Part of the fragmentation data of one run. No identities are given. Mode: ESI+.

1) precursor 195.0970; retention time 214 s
95.090, 127
134.104, 96
149.133, 117
159.078, 72
163.038, 110
168.095, 163
195.096, 999

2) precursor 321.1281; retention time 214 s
109.029, 71
129.087, 81
171.002, 54
173.129, 57
205.089, 55
207.049, 54
207.153, 63
237.178, 72
273.184, 81
277.102, 54
301.058, 54
301.143, 58
303.211, 55
321.124, 999

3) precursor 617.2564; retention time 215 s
81.035, 51
178.101, 45
237.158, 47
265.100, 58
303.114, 54
304.125, 50
305.141, 85
337.105, 163
349.185, 52
358.136, 42
365.147, 60
447.089, 43
475.190, 50
617.257, 999

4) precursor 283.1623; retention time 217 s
85.104, 360
107.050, 999
118.031, 270
150.140, 495
189.125, 535
191.058, 300
197.134, 395
205.093, 345
213.034, 280
247.221, 479
248.225, 270
264.241, 275
265.232, 270
281.257, 285

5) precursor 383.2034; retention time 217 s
100.037, 279
123.040, 431
141.093, 235
181.087, 239
193.054, 319
237.147, 214
239.127, 257
322.119, 275
349.230, 311
361.191, 235
365.227, 261
367.096, 214
381.185, 999
381.227, 604

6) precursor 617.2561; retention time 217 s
182.091, 212
200.153, 221
204.130, 252
211.135, 212
233.059, 255
283.027, 243
303.124, 501
304.120, 212
337.102, 492
338.115, 224
369.158, 224
415.142, 230
615.211, 713
615.248, 999

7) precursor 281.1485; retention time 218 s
154.061, 337
183.096, 331
189.126, 337
202.128, 389
205.120, 331
211.068, 999
213.176, 416
221.074, 405
221.100, 531
251.187, 310
262.136, 316
263.071, 326
263.211, 531
279.205, 442

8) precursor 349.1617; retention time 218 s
149.092, 93
158.123, 136
163.150, 91
166.051, 103
177.090, 160
213.000, 96
217.028, 113
234.114, 131
278.211, 115
293.214, 116
333.183, 94
347.183, 264
347.229, 111
349.165, 999

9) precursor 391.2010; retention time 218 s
97.062, 116
149.028, 202
150.022, 114
171.083, 112
199.098, 128
199.145, 110
203.100, 132
217.079, 110
233.073, 344
251.124, 152
372.240, 130
389.201, 114
389.254, 272
391.204, 999

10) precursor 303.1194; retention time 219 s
139.075, 154
141.122, 129
164.078, 154
173.123, 183
179.091, 208
199.093, 148
231.155, 189
248.127, 192
267.174, 151
269.214, 173
285.164, 189
285.219, 132
301.128, 252
303.120, 999

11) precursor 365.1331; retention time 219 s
183.093, 16
225.075, 15
241.150, 18
243.098, 32
249.098, 13
287.073, 14
316.166, 15
339.219, 19
346.204, 21
347.133, 25
349.201, 20
363.177, 30
363.215, 27
365.135, 999

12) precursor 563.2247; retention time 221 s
205.117, 48
221.120, 49
236.205, 50
249.109, 363
250.113, 66
261.099, 50
265.103, 50
335.181, 62
337.028, 111
337.106, 999
338.106, 160
339.109, 70
365.126, 125
561.308, 63

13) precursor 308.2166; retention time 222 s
91.051, 170
141.121, 134
166.126, 134
187.076, 173
211.064, 117
213.118, 147
216.130, 117
220.129, 147
221.129, 134
243.146, 196
272.194, 256
273.160, 126
290.210, 999
291.199, 234

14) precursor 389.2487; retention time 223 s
167.070, 148
217.074, 371
227.098, 87
233.074, 99
282.079, 82
290.146, 94
293.116, 100
353.199, 83
357.137, 118
369.135, 176
387.056, 88
387.126, 128
387.219, 106
389.249, 999

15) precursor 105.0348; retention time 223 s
105.005, 228
105.034, 999
105.074, 439
105.197, 47

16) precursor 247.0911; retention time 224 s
117.072, 133
124.094, 89
135.045, 96
145.065, 96
175.127, 86
191.101, 135
202.166, 133
209.064, 135
213.161, 138
214.076, 125
229.151, 98
245.093, 79
247.093, 999

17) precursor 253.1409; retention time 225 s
171.111, 72
173.094, 79
181.081, 72
189.127, 69
192.080, 67
193.127, 75
197.081, 136
211.791, 96
213.138, 54
218.019, 88
236.176, 110
237.188, 58
251.077, 82
253.140, 999

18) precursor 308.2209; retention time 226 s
107.044, 270
108.091, 362
188.100, 287
189.116, 408
193.033, 436
251.131, 431
263.189, 373
273.173, 712
289.172, 442
290.206, 643
290.850, 327
291.199, 999
292.232, 316
306.172, 362

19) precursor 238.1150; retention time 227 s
113.060, 496
125.101, 458
163.047, 381
163.074, 999
164.073, 351
165.129, 435
175.101, 358
179.110, 374
192.134, 435
221.157, 297
222.153, 336

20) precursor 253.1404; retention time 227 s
111.092, 611
121.102, 555
137.038, 600
171.087, 766
189.168, 600
193.094, 600
207.146, 699
209.155, 699
217.065, 466
225.092, 611
234.096, 555
235.208, 999
236.105, 555
236.167, 500

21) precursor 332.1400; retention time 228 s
95.083, 128
149.058, 999
150.055, 225
165.052, 93
184.136, 90
194.104, 103
227.066, 108
295.180, 100
295.202, 116
296.198, 95
297.202, 112
313.171, 164
330.243, 179
330.274, 218

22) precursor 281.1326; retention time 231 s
81.063, 238
113.054, 176
139.118, 173
142.130, 201
177.168, 189
179.144, 192
205.087, 186
232.187, 164
263.164, 241
263.189, 158
265.106, 216
265.169, 201
279.184, 164
281.133, 999

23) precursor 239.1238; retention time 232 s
83.049, 77
96.087, 70
105.035, 80
117.085, 59
137.137, 109
151.107, 59
163.074, 375
177.084, 70
197.115, 74
218.105, 87
221.168, 68
223.173, 74
233.045, 53
239.122, 999

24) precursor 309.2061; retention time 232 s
135.069, 549
175.108, 579
181.122, 495
189.108, 435
191.101, 572
197.095, 549
227.164, 762
261.102, 465
289.072, 457
291.200, 701
292.155, 465
293.223, 519
307.164, 999
307.196, 572

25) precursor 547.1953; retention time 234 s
149.061, 29
165.131, 25
171.123, 21
233.054, 55
233.079, 127
263.067, 23
279.123, 21
335.177, 61
337.103, 999
338.109, 176
340.122, 21
365.137, 24
409.217, 21
547.203, 25

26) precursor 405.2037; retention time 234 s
97.057, 285
123.083, 307
227.006, 285
227.126, 947
233.080, 315
243.119, 285
244.116, 307
245.134, 429
245.146, 422
385.155, 537
385.228, 726
387.202, 999
403.187, 255
403.296, 307

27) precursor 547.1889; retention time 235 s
115.960, 42
160.990, 39
227.134, 42
233.075, 246
241.045, 41
261.111, 104
275.152, 57
307.102, 56
307.148, 97
337.048, 130
337.103, 999
338.114, 161
339.046, 49
377.151, 49

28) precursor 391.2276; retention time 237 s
95.050, 782
125.064, 550
125.094, 860
127.063, 666
149.061, 534
157.075, 550
174.129, 550
209.119, 620
293.208, 635
355.211, 999
373.166, 790
373.218, 975
374.237, 581
389.198, 921

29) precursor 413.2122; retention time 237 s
110.094, 152
149.064, 165
170.119, 184
177.093, 119
211.091, 123
231.104, 123
269.179, 123
284.214, 131
291.117, 142
292.068, 125
351.147, 136
353.155, 129
411.169, 999
411.242, 175

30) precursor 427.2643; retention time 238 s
159.087, 35
169.015, 32
187.114, 29
209.115, 32
224.174, 41
255.008, 35
259.119, 31
266.052, 33
269.144, 42
292.106, 32
425.178, 34
425.216, 110
425.256, 72
427.265, 999

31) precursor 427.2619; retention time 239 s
137.092, 79
193.119, 71
197.012, 107
209.145, 91
231.142, 75
247.088, 92
274.135, 77
325.172, 70
353.207, 89
395.230, 80
408.136, 72
425.245, 146
425.283, 86
427.259, 999

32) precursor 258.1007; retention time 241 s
105.036, 852
107.087, 238
160.977, 460
163.069, 796
164.073, 837
180.014, 245
191.056, 611
196.818, 305
197.011, 562
215.025, 999
216.028, 388
240.132, 388
241.189, 230
249.010, 358

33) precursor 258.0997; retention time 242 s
105.027, 326
105.038, 370
163.071, 679
164.075, 999
173.048, 233
197.012, 393
198.009, 200
215.017, 882
219.016, 263
229.100, 220
237.049, 193
240.138, 203
241.150, 193
258.099, 420

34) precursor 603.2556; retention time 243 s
261.109, 184
365.136, 999
366.132, 244
367.140, 65

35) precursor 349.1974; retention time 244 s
99.047, 77
141.091, 71
143.131, 80
159.069, 84
184.107, 76
216.024, 71
228.103, 72
232.187, 71
267.124, 72
293.214, 88
333.174, 83
347.154, 86
347.181, 110
349.197, 999

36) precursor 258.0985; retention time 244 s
95.079, 351
105.037, 999
160.989, 611
163.068, 452
164.051, 510
164.082, 563
196.993, 590
197.014, 723
215.012, 744
216.026, 728
239.120, 574
239.173, 617
240.075, 361
258.095, 707

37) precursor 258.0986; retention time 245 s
105.032, 494
106.038, 484
117.093, 626
160.987, 440
163.075, 680
164.078, 573
179.004, 626
197.012, 999
206.095, 280
215.018, 848
239.123, 307
240.134, 487
255.062, 265
258.100, 950

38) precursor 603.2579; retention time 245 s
261.065, 23
261.106, 329
262.078, 21
262.113, 74
365.134, 999
365.202, 43
366.084, 29
366.135, 212
367.118, 32
367.160, 40
367.200, 39

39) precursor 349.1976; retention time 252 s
141.125, 296
173.114, 568
175.099, 190
180.156, 180
181.129, 180
185.113, 230
211.134, 314
277.222, 196
293.224, 418
295.195, 238
295.214, 193
330.198, 219
347.175, 534
349.196, 999

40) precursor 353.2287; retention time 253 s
119.088, 71
131.086, 53
151.038, 60
152.112, 62
167.069, 55
235.122, 61
251.126, 56
261.211, 58
263.101, 59
295.136, 119
335.183, 61
351.172, 157
351.211, 528
353.233, 999

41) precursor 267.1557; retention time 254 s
98.029, 87
151.044, 175
152.036, 77
157.039, 90
163.073, 90
167.098, 92
185.154, 72
189.136, 55
209.115, 75
225.102, 61
249.148, 141
255.074, 61
265.179, 90
267.155, 999

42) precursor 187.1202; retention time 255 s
105.028, 76
105.068, 163
109.100, 244
163.109, 97
169.118, 163
170.080, 133
171.098, 83
181.941, 116
187.122, 999

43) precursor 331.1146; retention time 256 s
127.115, 67
149.062, 663
150.057, 115
177.070, 66
180.848, 95
187.139, 78
219.168, 70
227.209, 67
247.169, 66
257.193, 73
293.207, 152
311.213, 192
329.187, 87
331.116, 999

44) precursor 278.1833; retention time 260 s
105.058, 434
117.066, 484
165.062, 424
165.077, 777
175.072, 414
175.109, 514
177.056, 585
180.104, 434
190.095, 444
204.103, 514
205.103, 424
233.122, 646
236.186, 555
261.089, 999

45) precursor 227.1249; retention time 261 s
93.073, 165
109.104, 165
149.061, 217
153.063, 331
181.176, 162
189.115, 175
193.083, 143
193.107, 198
202.994, 276
208.094, 195
209.060, 159
209.105, 169
209.151, 246
227.124, 999

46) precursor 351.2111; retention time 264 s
95.051, 27
95.086, 26
127.079, 26
145.109, 30
157.124, 24
223.132, 29
251.117, 30
261.108, 25
296.245, 35
333.233, 33
349.106, 30
349.146, 41
349.193, 144
351.209, 999

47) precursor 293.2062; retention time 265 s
95.051, 147
137.044, 151
151.108, 188
153.093, 147
163.113, 223
180.098, 132
209.107, 208
223.126, 156
257.176, 210
272.095, 149
275.202, 195
277.171, 229
277.212, 391
293.209, 999

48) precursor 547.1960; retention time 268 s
178.042, 37
233.036, 36
233.080, 186
259.097, 38
261.107, 47
307.146, 37
336.178, 55
337.104, 999
338.107, 177
339.117, 37
390.209, 32
396.149, 33
545.273, 36
545.289, 41

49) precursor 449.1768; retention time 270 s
227.128, 43
241.150, 53
245.142, 80
259.132, 35
259.161, 88
276.193, 58
333.087, 84
334.092, 42
404.230, 35
429.164, 31
429.246, 80
447.235, 87
447.278, 33
449.172, 999

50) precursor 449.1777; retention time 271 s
199.075, 41
228.125, 53
233.078, 57
241.150, 63
245.133, 53
246.129, 50
255.162, 46
259.151, 105
276.190, 56
277.197, 46
333.097, 89
429.241, 95
447.234, 120
449.176, 999

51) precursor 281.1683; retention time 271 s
159.076, 99
177.090, 104
209.192, 128
211.077, 191
215.015, 104
219.199, 101
225.099, 220
235.074, 97
239.097, 95
245.080, 115
247.135, 139
263.139, 167
265.242, 95
281.168, 999

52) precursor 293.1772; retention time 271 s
139.110, 303
151.074, 225
163.098, 211
173.135, 191
183.097, 303
201.128, 198
207.128, 228
246.224, 280
253.100, 249
275.205, 999
277.192, 464
277.234, 245
291.191, 320
293.173, 750

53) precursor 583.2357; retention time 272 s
161.105, 54
201.127, 117
267.125, 55
267.162, 65
337.094, 80
463.198, 195
523.164, 57
523.218, 294
524.226, 57
580.297, 57
580.335, 84
581.255, 89
581.343, 170
583.240, 999

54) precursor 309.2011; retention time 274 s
86.056, 218
149.095, 234
166.062, 279
171.064, 256
171.130, 264
193.124, 585
247.201, 295
273.148, 245
273.178, 344
275.195, 452
291.196, 999
293.194, 501
307.113, 218
307.161, 291

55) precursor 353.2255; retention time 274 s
109.101, 40
171.103, 52
187.076, 49
265.127, 50
267.095, 46
317.169, 51
318.181, 45
319.138, 43
333.203, 88
335.205, 74
335.229, 40
337.197, 54
351.219, 269
353.228, 999

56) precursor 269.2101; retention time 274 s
95.082, 111
105.059, 120
123.115, 138
125.100, 103
173.093, 118
173.111, 154
187.153, 103
197.012, 127
227.088, 103
233.185, 167
251.195, 553
252.204, 199
253.185, 147
269.211, 999

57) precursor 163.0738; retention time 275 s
105.036, 999
106.032, 128
161.359, 69

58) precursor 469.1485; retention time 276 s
145.102, 27
169.066, 28
233.076, 61
233.109, 25
261.053, 42
261.108, 104
267.149, 43
332.232, 23
347.124, 24
403.090, 22
466.233, 26
467.259, 28
467.296, 34
469.148, 999

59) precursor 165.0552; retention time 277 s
123.989, 93
124.099, 78
124.910, 28
165.052, 999

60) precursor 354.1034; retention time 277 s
88.113, 129
185.076, 97
199.093, 90
217.190, 96
237.113, 99
273.199, 120
277.190, 97
295.205, 90
319.182, 122
348.021, 136
352.089, 92
352.211, 167
352.337, 104
354.104, 999

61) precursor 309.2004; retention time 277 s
171.122, 269
179.105, 275
189.143, 176
233.224, 222
247.140, 179
253.169, 226
263.206, 259
271.099, 209
275.193, 471
291.186, 458
293.205, 451
305.310, 206
307.161, 385
309.199, 999

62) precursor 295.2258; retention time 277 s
91.041, 338
123.123, 235
161.135, 358
175.127, 318
205.199, 247
210.117, 239
219.123, 255
225.096, 251
239.195, 247
259.123, 342
277.183, 704
277.214, 999
279.221, 354
293.208, 251

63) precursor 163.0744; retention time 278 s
105.036, 741
163.074, 999

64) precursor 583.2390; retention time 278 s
173.123, 87
183.119, 119
205.063, 87
257.179, 158
267.165, 154
343.157, 219
365.135, 120
375.174, 105
464.210, 114
523.218, 211
581.198, 117
581.266, 147
581.369, 213
583.230, 999

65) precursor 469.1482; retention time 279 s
95.046, 158
183.097, 192
221.154, 160
233.079, 519
245.077, 556
245.134, 185
261.107, 466
337.103, 164
366.093, 131
451.261, 140
467.177, 162
467.250, 152
467.296, 239
469.145, 999

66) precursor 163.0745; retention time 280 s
105.035, 366
163.076, 999

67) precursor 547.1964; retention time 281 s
227.132, 63
233.078, 123
261.112, 109
267.093, 42
315.188, 47
335.177, 104
335.225, 43
337.049, 118
337.100, 999
338.084, 71
338.115, 173
513.252, 42
545.240, 50
545.303, 100

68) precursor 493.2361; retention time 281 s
125.095, 107
154.052, 98
184.031, 115
211.093, 166
247.987, 98
249.108, 397
321.214, 104
338.102, 120
363.165, 100
473.267, 101
490.276, 100
491.271, 251
491.324, 151
493.242, 999

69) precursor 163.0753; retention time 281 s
105.039, 54
163.076, 999

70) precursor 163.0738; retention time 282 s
91.056, 94
105.033, 339
139.979, 120
163.072, 999

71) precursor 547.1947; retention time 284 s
183.120, 46
184.074, 42
189.102, 43
204.095, 43
233.072, 186
261.078, 48
261.105, 76
263.126, 42
280.063, 55
337.106, 999
338.107, 179
433.954, 43
544.294, 45
545.242, 47

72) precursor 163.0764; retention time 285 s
105.030, 999

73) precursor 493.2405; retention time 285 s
97.091, 47
123.123, 48
177.078, 50
191.107, 56
249.147, 54
255.085, 71
261.110, 63
337.099, 64
417.242, 50
490.333, 50
491.252, 58
491.273, 74
491.354, 47
493.243, 999

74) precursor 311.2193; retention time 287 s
139.090, 275
155.104, 354
163.079, 294
167.108, 400
169.099, 264
184.121, 294
193.157, 302
235.081, 343
275.202, 430
292.202, 569
293.204, 286
295.223, 445
309.153, 999
309.205, 354

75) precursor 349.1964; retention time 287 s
85.031, 41
113.056, 40
149.062, 49
181.051, 92
183.054, 41
223.035, 40
245.079, 43
277.087, 41
279.233, 51
333.206, 90
347.126, 41
347.161, 41
347.184, 83
349.193, 999

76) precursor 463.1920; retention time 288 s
191.137, 31
233.068, 29
243.083, 112
249.113, 29
273.171, 55
321.179, 33
341.147, 39
347.112, 85
347.150, 30
443.263, 48
444.270, 30
461.228, 42
461.294, 34
463.192, 999

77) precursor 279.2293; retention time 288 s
95.083, 210
107.081, 159
111.074, 134
127.099, 110
135.077, 119
151.106, 112
181.149, 116
221.108, 105
233.134, 116
251.073, 101
259.185, 232
263.176, 130
277.104, 152
279.227, 999

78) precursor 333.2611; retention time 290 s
125.129, 100
149.061, 999
150.062, 187
165.131, 90
173.107, 129
187.131, 153
191.139, 91
239.075, 85
279.223, 537
295.226, 127
296.212, 122
297.236, 280
315.115, 98
331.166, 111

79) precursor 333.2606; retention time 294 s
93.072, 117
121.098, 109
149.028, 115
149.060, 999
150.063, 231
157.092, 95
169.118, 150
251.228, 117
255.091, 95
279.236, 479
280.244, 135
297.245, 315
331.161, 104
333.258, 112

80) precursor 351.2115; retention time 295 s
95.061, 57
163.062, 52
165.141, 44
187.139, 45
196.121, 40
197.007, 48
225.109, 40
231.025, 47
292.145, 41
307.190, 43
313.129, 42
333.285, 47
349.197, 394
351.211, 999

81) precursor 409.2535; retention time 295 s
99.044, 33
123.119, 48
173.084, 47
181.087, 36
199.154, 35
209.063, 37
237.154, 52
251.111, 33
272.097, 36
348.212, 31
351.169, 47
407.192, 57
407.229, 80
409.255, 999

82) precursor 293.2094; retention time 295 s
105.071, 570
111.042, 753
153.136, 464
157.087, 443
157.110, 528
159.123, 570
167.110, 647
177.129, 577
223.133, 879
264.198, 486
275.183, 767
276.213, 563
277.216, 999
291.152, 542

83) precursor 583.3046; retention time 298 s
171.060, 99
171.140, 181
211.086, 86
267.154, 205
335.214, 152
337.105, 539
344.100, 88
395.209, 240
396.214, 108
409.221, 138
581.267, 89
581.313, 208
581.345, 271
583.299, 999

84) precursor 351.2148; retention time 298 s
101.056, 50
105.055, 47
150.132, 39
161.128, 40
168.139, 46
173.133, 44
197.010, 41
255.181, 41
275.190, 51
307.185, 43
315.176, 40
331.152, 45
349.203, 242
351.214, 999

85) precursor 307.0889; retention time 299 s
111.082, 36
119.089, 28
121.100, 38
125.101, 35
181.028, 31
259.129, 35
287.116, 28
288.171, 29
289.198, 55
289.251, 27
291.186, 52
291.286, 49
305.162, 35
307.092, 999

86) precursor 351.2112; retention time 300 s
195.151, 97
209.128, 124
237.057, 97
261.192, 97
275.204, 93
279.780, 102
289.231, 97
293.200, 104
295.226, 91
309.178, 93
311.057, 141
333.283, 97
349.196, 368
351.211, 999

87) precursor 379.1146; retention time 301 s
132.012, 32
149.064, 32
164.081, 49
205.118, 33
227.069, 34
239.133, 38
265.165, 35
278.220, 34
321.220, 41
377.113, 39
377.183, 51
377.227, 69
377.330, 49
379.114, 999

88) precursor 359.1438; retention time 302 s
95.086, 183
105.021, 265
147.048, 285
163.072, 999
164.053, 346
164.083, 160
170.122, 153
237.174, 150
241.190, 150
249.182, 208
299.115, 168
343.187, 183
357.196, 165
359.143, 626

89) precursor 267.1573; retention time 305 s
95.087, 164
97.089, 135
125.083, 140
167.091, 91
185.081, 120
193.043, 127
207.141, 102
250.133, 89
251.192, 166
265.050, 115
265.144, 124
265.240, 144
265.267, 135
267.155, 999

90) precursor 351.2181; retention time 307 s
114.056, 248
141.090, 401
178.089, 243
202.999, 248
223.126, 431
263.082, 239
275.107, 239
275.133, 346
289.116, 290
313.079, 252
331.174, 303
331.238, 248
334.200, 243
349.188, 999

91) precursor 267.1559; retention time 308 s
153.042, 101
196.178, 96
209.054, 106
219.032, 100
221.148, 81
224.127, 91
233.183, 88
249.138, 89
249.190, 91
249.225, 101
250.210, 96
251.195, 108
265.267, 88
267.157, 999

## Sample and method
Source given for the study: environmental samples
MS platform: maXis
Method: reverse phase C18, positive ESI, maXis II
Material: soil swab near human cadaver
Treatment: cadaver decomposition
Setting: semi-arid steppe facility
Project: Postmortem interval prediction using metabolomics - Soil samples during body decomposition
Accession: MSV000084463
